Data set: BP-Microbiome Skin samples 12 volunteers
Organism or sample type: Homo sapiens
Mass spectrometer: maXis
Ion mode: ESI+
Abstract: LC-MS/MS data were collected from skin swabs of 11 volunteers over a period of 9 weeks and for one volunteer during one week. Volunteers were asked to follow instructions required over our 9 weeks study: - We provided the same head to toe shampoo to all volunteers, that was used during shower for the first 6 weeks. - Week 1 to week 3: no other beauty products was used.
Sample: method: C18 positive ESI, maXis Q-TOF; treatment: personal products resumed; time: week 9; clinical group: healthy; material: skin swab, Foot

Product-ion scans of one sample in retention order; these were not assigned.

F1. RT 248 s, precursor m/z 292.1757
	[81.0575, 46]
	[99.0767, 41]
	[107.0798, 42]
	[111.0470, 43]
	[113.0925, 33]
	[125.0944, 31]
	[129.0925, 100]
	[159.1175, 37]
	[165.0956, 37]
	[167.1119, 23]
	[189.1221, 38]
	[194.1248, 41]
	[205.0970, 25]
	[206.1603, 26]
	[217.1406, 33]
	[225.0175, 46]
	[251.1034, 29]
	[252.1125, 41]
	[257.2136, 34]
	[262.3303, 21]
	[263.9168, 14]
	[265.1584, 16]
	[266.2148, 25]
	[273.1691, 39]
	[274.1482, 39]
	[275.1523, 60]
	[276.2093, 39]
	[281.0872, 36]

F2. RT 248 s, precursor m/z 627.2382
	[103.0495, 46]
	[161.0567, 52]
	[162.0649, 47]
	[167.0657, 90]
	[181.0501, 42]
	[191.0719, 46]
	[193.0832, 50]
	[209.0824, 100]
	[215.1532, 60]
	[233.0711, 42]
	[277.1715, 44]
	[299.1528, 51]
	[307.0992, 47]
	[307.1376, 64]
	[313.1556, 46]
	[325.1050, 50]
	[327.0866, 46]
	[329.1355, 49]
	[334.1822, 44]
	[359.1998, 49]
	[365.1393, 57]
	[374.1207, 42]
	[399.1338, 43]
	[403.1232, 47]
	[417.1522, 76]
	[575.3494, 56]
	[579.1813, 43]
	[607.3403, 45]

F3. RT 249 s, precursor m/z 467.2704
	[139.0482, 27]
	[140.0722, 27]
	[151.0770, 37]
	[155.1479, 29]
	[159.0673, 37]
	[167.1068, 30]
	[193.1179, 39]
	[199.0947, 48]
	[227.1246, 35]
	[231.1328, 47]
	[251.1223, 31]
	[276.1729, 31]
	[279.1873, 35]
	[321.2133, 33]
	[347.0630, 48]
	[358.2886, 38]
	[365.2038, 37]
	[375.1133, 27]
	[410.0617, 27]
	[413.0379, 34]
	[413.2642, 45]
	[431.2555, 32]
	[447.2473, 30]
	[449.2594, 52]
	[451.2290, 31]
	[464.2303, 29]
	[465.2858, 34]
	[467.2681, 100]

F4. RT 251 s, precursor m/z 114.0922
	[113.0292, 13]
	[113.0630, 13]
	[113.9631, 17]
	[114.0918, 100]
	[114.1521, 9]

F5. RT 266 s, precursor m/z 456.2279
	[87.0418, 53]
	[131.0764, 40]
	[154.1395, 46]
	[159.1101, 47]
	[167.1429, 45]
	[171.0982, 100]
	[181.1086, 46]
	[189.0867, 43]
	[189.1058, 40]
	[199.1173, 40]
	[209.1425, 44]
	[211.0930, 47]
	[211.1085, 52]
	[229.0734, 45]
	[239.1329, 87]
	[245.1373, 53]
	[246.1418, 52]
	[247.1064, 41]
	[267.1213, 74]
	[277.2181, 43]
	[285.1148, 43]
	[309.8158, 46]
	[335.2008, 42]
	[405.2617, 43]
	[451.4701, 44]
	[454.2114, 58]
	[454.3215, 52]
	[456.2293, 77]

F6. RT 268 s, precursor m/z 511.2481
	[114.0906, 48]
	[117.0913, 44]
	[140.0699, 43]
	[177.0968, 40]
	[208.1376, 47]
	[209.0765, 40]
	[280.1085, 43]
	[299.1565, 40]
	[299.2012, 42]
	[300.2061, 41]
	[311.2100, 49]
	[329.1070, 40]
	[349.1553, 42]
	[359.1323, 42]
	[395.4769, 43]
	[401.1383, 43]
	[401.2737, 39]
	[416.1754, 45]
	[454.9319, 46]
	[459.2586, 39]
	[467.1350, 40]
	[473.2906, 40]
	[475.4122, 65]
	[498.5114, 54]
	[507.4951, 54]
	[509.2793, 51]
	[509.3069, 60]
	[511.2525, 100]

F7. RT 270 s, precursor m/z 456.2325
	[83.0546, 52]
	[149.1335, 43]
	[165.0931, 42]
	[168.1054, 37]
	[183.1421, 36]
	[197.0803, 47]
	[197.1892, 31]
	[205.0915, 42]
	[208.1432, 48]
	[210.1240, 35]
	[213.1112, 31]
	[227.1338, 35]
	[246.1355, 33]
	[249.1135, 37]
	[253.1553, 33]
	[267.1122, 41]
	[310.0782, 39]
	[313.1135, 30]
	[345.0515, 29]
	[355.1949, 33]
	[372.2200, 33]
	[389.2355, 36]
	[397.0992, 39]
	[401.2536, 32]
	[421.2314, 34]
	[427.1147, 43]
	[454.3044, 45]
	[456.2360, 100]

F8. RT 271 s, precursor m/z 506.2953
	[93.0702, 47]
	[125.0944, 98]
	[130.0450, 43]
	[140.0698, 50]
	[145.1044, 52]
	[163.1194, 61]
	[165.1288, 65]
	[171.1035, 55]
	[175.0786, 45]
	[189.1467, 47]
	[191.1066, 57]
	[202.1130, 43]
	[203.1232, 54]
	[227.1254, 100]
	[235.1272, 84]
	[245.1436, 83]
	[275.2058, 43]
	[284.1418, 48]
	[298.1016, 54]
	[301.1642, 46]
	[323.1367, 70]
	[453.2498, 57]
	[463.2215, 72]
	[468.2309, 52]
	[471.2727, 50]
	[472.2745, 55]
	[473.2816, 47]
	[503.3074, 46]

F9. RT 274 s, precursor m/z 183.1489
	[97.9737, 24]
	[113.9631, 18]
	[130.9671, 20]
	[137.0955, 21]
	[141.0598, 21]
	[141.1259, 17]
	[143.9979, 17]
	[148.9757, 25]
	[153.1021, 16]
	[156.1378, 100]
	[157.1427, 14]
	[159.9690, 22]
	[161.9688, 28]
	[165.0887, 43]
	[166.1317, 12]
	[167.1145, 17]

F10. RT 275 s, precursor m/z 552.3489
	[153.0529, 42]
	[155.1109, 55]
	[164.1162, 37]
	[169.0449, 38]
	[265.1455, 35]
	[290.2090, 40]
	[293.1559, 35]
	[293.2342, 42]
	[308.2210, 50]
	[317.1824, 36]
	[327.1766, 42]
	[328.1446, 46]
	[336.1904, 37]
	[339.0879, 37]
	[341.1447, 37]
	[347.1669, 36]
	[351.1973, 41]
	[367.2888, 40]
	[374.2092, 37]
	[384.2432, 42]
	[421.2150, 36]
	[443.2960, 42]
	[479.1859, 37]
	[491.2937, 37]
	[500.2390, 36]
	[538.0120, 38]
	[549.3665, 48]
	[552.3489, 100]

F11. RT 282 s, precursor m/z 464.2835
	[111.0805, 28]
	[133.0628, 28]
	[133.0845, 35]
	[139.1162, 39]
	[149.0291, 31]
	[149.0606, 29]
	[153.0848, 34]
	[167.1068, 26]
	[185.1274, 38]
	[203.1260, 42]
	[227.1277, 100]
	[227.1526, 32]
	[237.0882, 34]
	[239.1373, 30]
	[242.1502, 31]
	[245.1406, 55]
	[251.1601, 28]
	[256.1212, 31]
	[353.1296, 35]
	[378.2346, 31]
	[401.2200, 29]
	[411.2542, 26]
	[427.3241, 26]
	[429.2491, 64]
	[430.2549, 27]
	[445.2946, 29]
	[448.2569, 40]
	[461.2900, 36]

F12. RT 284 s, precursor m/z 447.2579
	[93.0663, 30]
	[109.0658, 41]
	[127.0384, 34]
	[133.0661, 45]
	[139.1068, 32]
	[167.1042, 38]
	[189.1142, 34]
	[227.1291, 32]
	[235.1637, 32]
	[241.1512, 100]
	[242.1439, 42]
	[245.1414, 32]
	[253.1439, 36]
	[257.9696, 38]
	[267.0684, 37]
	[269.0864, 32]
	[275.2123, 33]
	[340.2418, 47]
	[365.2266, 34]
	[395.2471, 37]
	[409.1845, 33]
	[415.7005, 36]
	[429.2480, 49]
	[429.3069, 39]
	[429.3976, 43]
	[430.2487, 35]
	[445.2637, 57]
	[447.2583, 31]
